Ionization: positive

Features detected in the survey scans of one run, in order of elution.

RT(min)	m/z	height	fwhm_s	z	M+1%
1.76	158.010	1.5e1	5	-	-
1.77	145.941	2.0e1	4	-	-
1.78	141.958	4.8e1	6	-	-
1.78	124.048	3.2e1	7	-	-
1.78	524.166	2.4e1	2	-	-
1.80	190.070	1.9e1	4	-	-
1.80	741.083	1.6e1	3	-	-
1.81	696.032	6.9e1	4	1	54
1.81	556.100	2.7e1	3	-	-
1.81	338.088	2.6e1	3	-	-
1.81	568.083	2.4e1	4	-	-
1.81	172.059	1.7e1	3	-	-
1.82	313.558	4.0e1	2	-	-
1.84	416.994	1.5e1	3	-	-
1.86	148.056	1.5e1	5	-	-
1.87	119.055	5.0e1	6	-	-
1.88	666.024	6.1e1	5	-	-
1.88	119.051	5.6e1	5	-	-
1.88	524.167	3.5e1	4	-	-
1.88	243.041	1.8e1	4	-	-
1.89	166.059	7.5e1	9	-	-
1.89	219.129	5.5e1	3	-	-
1.89	290.971	4.1e1	5	-	-
1.89	152.059	5.2e1	3	-	-
1.89	213.977	3.4e1	5	-	-
1.89	290.126	1.8e1	5	-	-
1.91	260.152	4.7e1	5	-	-
1.91	188.052	3.1e1	3	-	-
1.92	247.126	4.2e1	4	-	-
1.93	169.015	3.0e1	5	-	-
1.94	113.968	3.7e1	15	-	-
1.94	142.050	2.5e1	4	-	-
1.95	474.181	1.6e1	4	-	-
1.96	133.108	6.2e1	4	-	-
1.99	128.954	2.6e1	10	-	-
2.00	241.149	5.9e1	6	-	-
2.01	649.186	1.7e1	4	-	-
2.02	233.143	5.3e1	3	-	-
2.03	116.077	3.0e1	4	-	-
2.04	385.240	3.1e1	3	-	-
2.04	258.135	3.0e1	5	-	-
2.04	288.188	2.7e1	4	-	-
2.05	137.049	1.5e1	5	-	-
2.10	326.168	1.4e1	3	-	-
2.10	171.114	1.4e1	3	-	-
2.11	141.964	5.1e1	11	-	-
2.11	184.060	3.0e1	4	-	-
2.11	246.138	2.7e1	3	-	-
2.11	141.961	4.5e1	8	-	-
2.11	171.028	1.8e1	3	-	-
2.12	113.970	4.2e1	4	-	-
2.13	158.004	1.8e1	5	-	-
2.14	166.090	1.7e1	3	-	-
2.15	186.957	1.6e1	7	-	-
2.15	322.072	1.5e1	4	-	-
2.16	568.110	2.2e1	3	-	-
2.17	478.079	4.6e1	6	-	-
2.19	481.082	5.5e1	4	-	-
2.19	113.969	5.1e1	12	-	-
2.19	128.953	4.0e1	8	-	-
2.22	150.056	5.6e1	4	-	-
2.27	335.116	5.2e1	2	-	-
2.27	351.091	3.4e1	3	-	-
2.27	323.048	2.4e1	4	-	-
2.27	160.076	3.9e1	5	-	-
2.27	296.110	3.7e1	3	-	-
2.27	166.085	2.6e1	9	-	-
2.30	158.004	2.5e1	11	-	-
2.31	490.114	1.4e1	4	-	-
2.33	388.197	4.6e1	5	-	-
2.33	283.119	5.7e1	2	-	-
2.33	331.179	1.8e1	4	-	-
2.36	374.091	4.0e1	3	-	-
2.36	215.134	3.6e1	4	-	-
2.36	179.045	3.3e1	6	-	-
2.36	271.069	1.8e1	4	-	-
2.36	162.022	1.8e1	6	-	-
2.36	120.080	1.5e1	5	-	-
2.37	130.968	4.5e1	16	-	-
2.37	314.167	1.9e1	3	-	-
2.37	143.040	1.5e1	5	-	-
2.38	113.967	5.4e1	13	-	-
2.38	141.961	4.3e1	15	-	-
2.38	166.085	2.5e1	7	-	-
2.38	271.064	2.0e1	3	-	-
2.38	111.023	1.8e1	7	-	-
2.40	186.953	2.0e1	11	-	-
2.41	321.079	4.6e1	3	-	-
2.41	459.182	2.1e1	5	-	-
2.42	305.108	3.8e1	4	-	-
2.47	128.955	3.7e1	5	-	-
2.48	158.962	7.0e1	40	1	12
2.51	186.955	2.5e1	7	-	-
2.52	215.137	1.7e1	9	-	-
2.54	107.051	2.7e1	5	-	-
2.55	149.060	7.0e1	3	-	-
2.55	338.089	5.9e1	6	-	-
2.55	452.146	5.1e1	6	1	23
2.55	103.057	4.6e1	4	-	-
2.58	179.068	4.8e1	3	-	-
2.58	145.932	1.4e1	11	-	-
2.59	434.137	6.7e1	3	-	-
2.60	746.315	2.8e1	5	-	-
2.60	206.042	5.5e1	3	-	-
2.62	295.122	3.5e1	4	-	-
2.63	385.097	4.2e1	4	-	-
2.63	359.212	2.5e1	4	-	-
2.64	317.169	3.7e1	4	-	-
2.65	308.077	5.8e1	5	-	-
2.65	157.131	2.1e1	3	-	-
2.66	227.100	3.1e1	4	-	-
2.66	171.060	2.8e1	2	-	-
2.66	433.183	2.0e1	6	-	-
2.68	128.958	3.5e1	8	-	-
2.71	422.134	6.2e1	5	-	-
2.71	184.096	2.3e1	3	-	-
2.73	141.962	3.9e1	13	-	-
2.73	158.003	3.2e1	15	-	-
2.73	251.059	1.6e1	4	-	-
2.75	279.123	6.1e1	3	-	-
2.75	531.133	1.4e1	3	-	-
2.76	243.129	2.2e1	2	-	-
2.76	158.086	2.0e1	5	-	-
2.76	166.085	1.8e1	4	-	-
2.76	102.020	1.6e1	8	-	-
2.76	333.152	1.4e1	3	-	-
2.77	405.136	4.2e1	3	-	-
2.78	242.140	4.6e1	4	-	-
2.78	259.032	3.6e1	3	-	-
2.78	157.131	1.7e1	2	-	-
2.78	316.178	1.5e1	4	-	-
2.79	516.199	3.9e1	3	-	-
2.79	143.118	1.5e1	5	-	-
2.79	331.181	1.4e1	3	-	-
2.80	128.954	3.7e1	11	-	-
2.80	422.139	2.8e1	4	-	-
2.80	242.148	2.4e1	4	-	-
2.81	113.970	4.6e1	7	-	-
2.84	259.038	3.8e1	4	-	-
2.85	159.032	1.5e1	3	-	-
2.88	143.121	2.3e1	3	-	-
2.88	111.021	1.8e1	2	-	-
2.88	817.332	1.6e1	4	-	-
2.88	816.346	2.8e1	4	-	-
2.90	186.955	2.9e1	14	-	-
2.92	470.118	1.6e1	4	-	-
2.93	261.137	2.8e1	3	-	-
2.96	332.198	4.9e1	4	1	19
2.96	111.022	2.4e1	6	-	-
2.97	113.970	5.2e1	10	-	-
2.98	158.004	3.3e1	10	-	-
2.98	229.149	3.2e1	4	-	-
3.00	128.953	3.4e1	9	-	-
3.02	450.123	2.9e1	3	-	-
3.03	141.960	4.1e1	10	-	-
3.03	314.085	2.3e1	3	-	-
3.04	136.065	3.3e1	3	-	-
3.04	302.198	3.5e1	4	-	-
3.06	111.981	1.5e1	4	-	-
3.10	309.140	2.1e1	4	-	-
3.15	102.018	1.6e1	5	-	-
3.17	141.961	3.8e1	22	-	-
3.18	158.005	3.1e1	7	-	-
3.19	146.065	5.9e1	4	-	-
3.20	574.208	2.5e1	2	-	-
3.21	594.163	4.2e1	3	-	-
3.22	353.067	4.9e1	4	-	-
3.22	207.066	3.9e1	2	-	-
3.22	165.054	2.2e1	3	-	-
3.24	406.112	3.5e1	5	-	-
3.24	166.087	1.9e1	4	-	-
3.25	599.124	4.5e1	3	-	-
3.26	113.968	5.9e1	45	-	-
3.27	265.132	1.9e1	4	-	-
3.28	727.151	2.5e1	3	-	-
3.28	342.194	2.5e1	3	-	-
3.30	420.116	7.3e1	3	-	-
3.31	441.077	2.6e1	3	-	-
3.31	169.045	1.7e1	5	-	-
3.35	209.148	4.1e1	3	-	-
3.36	459.143	1.6e1	2	-	-
3.37	190.046	2.8e1	3	-	-
3.38	158.003	3.6e1	14	-	-
3.38	581.110	2.5e1	8	-	-
3.40	389.210	2.4e1	4	-	-
3.41	128.956	4.4e1	32	-	-
3.41	551.878	4.3e1	2	3	77
3.41	186.955	2.3e1	3	-	-
3.42	147.048	2.2e1	4	-	-
3.42	341.121	3.4e1	4	-	-
3.42	433.212	1.3e1	5	-	-
3.46	102.017	1.7e1	20	-	-
3.47	788.181	6.5e1	3	-	-
3.48	141.964	3.0e1	6	1	16
3.49	583.123	4.9e1	4	-	-
3.49	344.166	2.1e1	4	-	-
3.50	374.209	4.6e1	3	-	-
3.50	128.957	3.8e1	5	-	-
3.51	113.968	6.0e1	29	-	-
3.51	186.955	2.4e1	5	-	-
3.52	130.970	5.1e1	62	-	-
3.54	141.959	2.9e1	3	-	-
3.55	457.094	3.5e1	6	-	-
3.56	163.097	5.6e1	4	-	-
3.56	744.150	3.1e1	2	-	-
3.56	595.759	1.6e1	3	-	-
3.57	262.102	4.1e1	3	-	-
3.57	485.212	2.5e1	3	-	-
3.58	144.083	3.6e1	3	-	-
3.58	377.154	2.3e1	3	-	-
3.59	436.150	5.8e1	10	-	-
3.59	141.964	3.2e1	7	-	-
3.59	128.953	2.8e1	4	-	-
3.60	619.059	3.1e1	3	-	-
3.60	605.082	2.1e1	3	-	-
3.60	675.030	1.8e1	3	-	-
3.61	614.093	3.5e1	3	-	-
3.63	130.163	3.8e1	3	-	-
3.64	369.100	2.9e1	5	-	-
3.64	382.234	2.3e1	3	-	-
3.65	845.140	3.0e1	4	-	-
3.65	186.955	2.4e1	6	-	-
3.67	295.150	5.1e1	3	-	-
3.68	452.142	5.3e1	3	-	-
3.70	158.002	3.2e1	13	-	-
3.70	406.141	2.8e1	3	-	-
3.71	243.043	6.3e1	3	-	-
3.71	221.059	3.7e1	5	-	-
3.71	383.121	2.3e1	3	-	-
3.71	565.114	2.2e1	3	-	-
3.72	743.143	7.0e1	7	1	33
3.73	437.177	7.3e1	3	-	-
3.73	130.969	4.6e1	17	-	-
3.74	420.225	2.8e1	4	-	-
3.74	130.012	1.6e1	8	-	-
3.75	111.023	2.7e1	34	-	-
3.77	128.954	3.9e1	14	-	-
3.77	410.166	3.7e1	2	-	-
3.78	452.136	5.0e1	3	-	-
3.79	207.066	2.9e1	6	-	-
3.80	1214.111	7.9e1	7	1	105
3.80	597.113	5.6e1	4	-	-
3.80	1184.182	2.0e1	4	-	-
3.80	332.203	1.6e1	4	-	-
3.81	607.558	5.8e1	5	-	-
3.81	609.058	3.9e1	5	-	-
3.81	723.998	2.0e1	2	-	-
3.81	461.087	2.0e1	3	-	-
3.82	582.852	5.8e1	5	-	-
3.82	681.027	4.4e1	5	-	-
3.82	113.967	3.6e1	6	-	-
3.82	629.077	1.6e1	3	-	-
3.82	598.117	1.6e1	5	-	-
3.83	177.057	3.4e1	5	-	-
3.83	473.227	2.5e1	4	-	-
3.83	102.021	1.4e1	3	-	-
3.85	988.242	6.5e1	3	-	-
3.85	111.987	1.8e1	3	-	-
3.85	263.134	1.5e1	5	-	-
3.86	608.559	5.3e1	6	1	29
3.86	338.531	4.4e1	5	-	-
3.86	351.151	3.8e1	3	-	-
3.86	604.088	2.1e1	3	-	-
3.86	597.101	5.6e1	4	-	-
3.86	302.199	4.2e1	4	-	-
3.86	1201.108	1.5e1	4	-	-
3.87	1726.280	6.2e1	3	1	46
3.88	600.074	4.3e1	3	-	-
3.89	445.081	2.5e1	2	-	-
3.89	568.798	1.9e1	3	-	-
3.89	303.997	1.5e1	3	-	-
3.92	633.089	7.3e1	5	1	42
3.92	141.959	2.2e1	6	-	-
3.92	754.000	1.9e1	4	-	-
3.93	644.112	5.7e1	4	-	-
3.93	627.104	4.9e1	4	1	35
3.93	615.695	3.8e1	3	-	-
3.93	545.000	3.3e1	4	-	-
3.94	447.070	4.6e1	4	-	-
3.95	787.135	7.4e1	3	-	-
3.99	186.956	2.2e1	6	-	-
3.99	112.018	1.4e1	5	-	-
4.00	130.968	4.5e1	4	-	-
4.01	207.135	5.0e1	3	-	-
4.01	113.970	4.7e1	10	-	-
4.01	128.954	4.2e1	9	-	-
4.01	632.261	2.4e1	3	-	-
4.02	442.113	4.8e1	3	-	-
4.02	583.120	2.5e1	4	-	-
4.02	360.186	1.5e1	5	-	-
4.03	227.158	2.5e1	4	-	-
4.03	130.971	4.4e1	9	-	-
4.04	416.215	3.5e1	3	-	-
4.04	661.263	2.9e1	3	-	-
4.05	619.018	4.2e1	3	-	-
4.05	592.073	3.7e1	4	-	-
4.05	111.985	1.5e1	4	-	-
4.05	666.010	1.3e1	5	-	-
4.06	1182.107	4.7e1	2	-	-
4.06	113.967	4.1e1	9	-	-
4.06	433.086	2.9e1	4	-	-
4.06	102.016	1.6e1	5	-	-
4.07	532.217	1.8e1	3	-	-
4.08	504.147	1.4e1	2	-	-
4.09	304.154	5.5e1	3	-	-
4.09	141.962	2.6e1	6	-	-
4.10	596.121	2.3e1	3	-	-
4.10	186.955	2.0e1	7	-	-
4.14	375.115	3.1e1	3	-	-
4.15	618.021	7.5e1	4	-	-
4.15	642.230	5.4e1	2	-	-
4.15	564.580	5.1e1	2	-	-
4.16	592.075	7.8e1	5	1	62
4.16	569.134	6.6e1	4	-	-
4.16	592.570	4.8e1	3	-	-
4.16	591.566	3.6e1	3	-	-
4.16	900.560	2.3e1	3	-	-
4.17	1747.202	5.6e1	4	1	60
4.17	664.024	5.0e1	5	-	-
4.18	303.130	2.4e1	3	-	-
4.19	450.078	2.3e1	2	-	-
4.19	932.066	2.0e1	2	-	-
4.19	666.035	2.0e1	3	-	-
4.19	159.101	5.4e1	3	-	-
4.19	644.241	4.8e1	5	-	-
4.19	331.148	1.7e1	2	-	-
4.20	181.049	6.6e1	4	-	-
4.20	141.960	2.8e1	3	-	-
4.22	655.140	3.7e1	3	-	-
4.22	177.055	3.5e1	3	-	-
4.22	111.024	2.9e1	15	-	-
4.25	787.155	1.8e1	3	-	-
4.25	235.544	2.0e1	2	-	-
4.25	129.128	1.9e1	3	-	-
4.26	111.118	1.5e1	4	-	-
4.27	618.108	3.7e1	4	-	-
4.28	1245.133	6.1e1	3	1	46
4.29	1211.201	5.8e1	2	-	-
4.29	1189.215	4.8e1	3	-	-
4.29	1212.189	4.1e1	3	-	-
4.29	341.116	1.6e1	5	-	-
4.29	1241.113	1.4e1	4	-	-
4.30	536.193	7.7e1	4	-	-
4.30	450.186	3.4e1	2	-	-
4.30	325.025	2.4e1	6	-	-
4.30	599.897	2.2e1	5	-	-
4.30	552.279	5.9e1	4	-	-
4.31	141.964	3.0e1	4	-	-
4.32	279.161	5.9e1	3	-	-
4.32	578.117	2.8e1	3	-	-
4.33	209.079	1.6e1	5	-	-
4.34	817.156	3.1e1	3	-	-
4.34	130.010	1.4e1	5	-	-
4.35	579.132	3.4e1	4	-	-
4.35	111.022	2.2e1	4	-	-
4.36	611.117	7.0e1	7	-	-
4.36	102.018	1.9e1	4	-	-
4.38	105.040	6.3e1	3	-	-
4.38	518.177	6.0e1	3	-	-
4.38	355.090	2.8e1	3	-	-
4.39	536.195	7.0e1	4	-	-
4.39	755.123	6.0e1	2	-	-
4.39	406.031	3.8e1	3	-	-
4.39	761.800	3.6e1	3	-	-
4.39	812.050	2.9e1	3	-	-
4.39	1021.148	1.4e1	2	-	-
4.41	1436.157	2.2e1	4	-	-
4.41	840.041	4.7e1	4	-	-
4.41	786.118	3.9e1	5	-	-
4.42	1302.143	6.6e1	4	1	105
4.42	801.119	6.1e1	4	1	63
4.42	1464.148	4.8e1	2	-	-
4.42	843.068	2.6e1	3	-	-
4.43	1465.179	4.9e1	3	-	-
4.43	790.428	4.6e1	3	-	-
4.43	809.114	4.4e1	4	-	-
4.43	559.011	2.8e1	4	-	-
4.45	804.371	2.4e1	4	-	-
4.46	155.042	1.9e1	3	-	-
4.48	737.025	5.5e1	4	-	-
4.48	346.213	3.1e1	3	-	-
4.48	130.008	1.5e1	8	-	-
4.49	611.116	6.3e1	7	-	-
4.49	593.102	5.2e1	5	-	-
4.50	803.168	2.9e1	2	-	-
4.50	235.174	2.4e1	5	-	-
4.50	102.018	1.8e1	9	-	-
4.51	515.201	2.9e1	4	3	76
4.52	536.194	6.6e1	4	-	-
4.52	777.023	3.0e1	2	-	-
4.53	128.955	3.6e1	13	-	-
4.54	332.200	7.5e1	4	-	-
4.54	609.118	2.6e1	3	-	-
4.54	699.081	1.9e1	4	-	-
4.56	415.081	2.7e1	3	-	-
4.56	186.958	2.7e1	5	-	-
4.56	147.045	2.1e1	3	-	-
4.57	480.198	5.4e1	4	-	-
4.57	158.006	3.0e1	6	-	-
4.57	771.637	2.0e1	4	-	-
